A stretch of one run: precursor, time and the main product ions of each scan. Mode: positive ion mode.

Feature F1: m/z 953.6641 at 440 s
**dominant** 759.635
**minor** 184.073 953.664

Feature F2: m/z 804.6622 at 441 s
**dominant** 746.605
**minor** 184.074 804.656
**trace** 663.568

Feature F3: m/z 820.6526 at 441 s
**dominant** 762.599
**minor** 184.074

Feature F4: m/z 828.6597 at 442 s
**dominant** 770.604
**major** 828.652
**minor** 184.074
**trace** 385.276

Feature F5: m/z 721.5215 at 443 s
**dominant** 580.536
**minor** 579.534

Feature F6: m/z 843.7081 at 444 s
**dominant** 785.650
**minor** 184.074 843.699

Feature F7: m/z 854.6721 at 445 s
**dominant** 796.619
**minor** 184.075 854.675

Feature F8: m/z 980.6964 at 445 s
**dominant** 786.647
**minor** 184.074 785.649

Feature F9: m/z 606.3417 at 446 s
**dominant** 279.115 280.119 335.178 336.181
**major** 223.053 271.206 272.210 550.256
**minor** 159.081 193.042 205.042 213.163 215.144 216.146 224.056 241.062 243.175 244.179 297.125 298.130 343.087 344.090 361.096 362.100 438.129 493.190 494.192 604.377

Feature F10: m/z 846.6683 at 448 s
**dominant** 788.612
**minor** 184.074 846.661

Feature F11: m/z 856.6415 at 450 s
**dominant** 856.642
**major** 798.629
**minor** 184.074
**trace** 797.624

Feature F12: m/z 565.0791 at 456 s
**dominant** 371.054
**major** 195.036
**minor** 329.008
**trace** 116.969 159.014 268.950 295.000 310.994 353.042 565.081

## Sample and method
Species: Homo sapiens
Run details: material: fasted plasma; method: positive mode QTOF; clinical group: bipolar disorder (type I)
Dataset: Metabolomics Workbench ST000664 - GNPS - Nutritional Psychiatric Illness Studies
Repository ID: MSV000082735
